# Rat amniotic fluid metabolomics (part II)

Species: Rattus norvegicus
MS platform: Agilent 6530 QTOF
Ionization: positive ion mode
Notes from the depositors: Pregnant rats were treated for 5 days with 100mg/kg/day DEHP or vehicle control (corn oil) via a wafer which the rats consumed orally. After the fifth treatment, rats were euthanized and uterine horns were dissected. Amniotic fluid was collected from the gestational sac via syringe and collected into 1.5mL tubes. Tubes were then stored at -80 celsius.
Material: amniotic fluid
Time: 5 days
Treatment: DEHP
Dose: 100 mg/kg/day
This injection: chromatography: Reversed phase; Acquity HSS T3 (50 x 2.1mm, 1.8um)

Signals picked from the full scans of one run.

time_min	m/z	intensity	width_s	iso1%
24.89	290.929	2.0e3	16	-
24.89	918.540	1.9e3	10	62
24.90	914.540	2.9e3	6	66
24.90	817.056	2.5e3	4	-
24.90	395.242	2.3e3	3	-
24.90	214.984	2.2e3	22	-
24.91	924.574	3.5e3	5	62
24.91	394.749	3.1e3	6	-
24.92	637.479	3.5e3	5	49
24.92	394.754	2.4e3	5	-
24.92	927.735	2.2e3	8	75
24.92	309.210	1.9e3	22	-
24.93	881.755	2.3e3	8	78
24.93	161.972	2.3e3	9	-
24.94	167.063	4.5e3	4	-
24.94	391.757	4.2e3	4	58
24.94	744.560	4.1e3	7	55
24.94	754.567	2.1e3	6	-
24.94	272.948	2.0e3	2	-
24.94	853.724	1.8e3	8	65
24.94	766.543	3.4e3	3	-
24.94	170.990	1.9e3	27	-
24.94	783.063	1.8e3	4	-
24.94	831.619	1.8e3	3	-
24.95	793.579	2.7e3	4	-
24.96	504.344	3.3e3	6	45
24.96	804.561	2.0e3	12	73
24.97	770.571	4.1e3	11	-
24.97	807.557	3.2e3	6	72
24.97	413.774	3.0e3	5	35
24.97	339.182	2.2e3	5	-
24.98	383.368	2.3e3	5	-
24.99	809.052	7.0e3	4	36
24.99	605.312	2.3e3	3	62
24.99	797.053	2.2e3	8	-
24.99	852.060	1.9e3	8	-
24.99	619.294	4.8e3	9	-
24.99	476.757	3.8e3	6	55
24.99	819.551	2.8e3	4	-
24.99	893.543	2.7e3	9	-
24.99	848.551	2.5e3	6	64
24.99	820.041	2.3e3	4	-
24.99	822.566	2.2e3	9	-
24.99	895.044	1.9e3	4	-
25.00	894.551	9.9e3	6	52
25.00	838.558	6.7e3	5	90
25.00	912.525	6.7e3	6	56
25.00	361.168	6.3e3	6	28
25.00	863.562	4.2e3	4	98
25.00	434.764	3.6e3	7	54
25.00	884.531	3.4e3	6	77
25.00	490.258	2.9e3	6	38
25.00	831.584	2.6e3	2	-
25.00	904.507	2.6e3	7	62
25.00	986.512	2.4e3	8	-
25.00	477.256	2.3e3	6	-
25.00	859.564	2.1e3	3	-
25.00	859.049	2.1e3	4	60
25.00	378.763	1.9e3	5	-
25.01	433.763	6.7e3	6	53
25.01	902.534	3.9e3	6	-
25.01	718.575	3.1e3	5	-
25.01	904.495	2.6e3	6	62
25.01	903.521	2.3e3	6	-
25.01	895.056	2.0e3	6	-
25.02	740.556	4.3e3	6	50
25.02	620.295	2.3e3	9	-
25.02	432.762	2.0e3	3	-
25.03	489.756	4.8e3	6	-
25.03	426.775	2.9e3	6	47
25.03	484.739	1.9e3	6	58
25.03	392.256	1.8e3	5	-
25.04	818.071	5.2e3	8	74
25.04	605.318	2.5e3	9	-
25.04	872.549	1.9e3	7	-
25.04	745.559	1.8e3	8	-
25.05	820.580	9.1e3	9	96
25.05	778.615	6.0e3	5	45
25.05	826.557	2.9e3	10	105
25.05	792.578	1.9e3	7	-
25.07	888.528	4.4e3	6	60
25.07	421.765	3.6e3	6	56
25.07	962.520	2.6e3	8	74
25.07	860.551	2.6e3	6	-
25.07	814.567	2.5e3	6	83
25.08	588.533	6.5e3	5	48
25.08	870.552	5.8e3	6	51
25.08	805.575	4.9e3	6	90
25.08	337.172	4.2e3	4	20
25.08	477.757	3.9e3	6	23
25.08	878.546	3.0e3	6	-
25.08	464.756	2.8e3	6	65
25.08	422.763	2.3e3	5	77
25.08	229.942	1.9e3	5	-
25.08	472.744	1.9e3	5	55
25.08	861.544	1.8e3	10	-
25.09	866.542	9.2e3	6	54
25.10	831.633	4.6e3	7	-
25.10	424.303	3.5e3	7	-
25.11	858.598	8.6e3	7	52
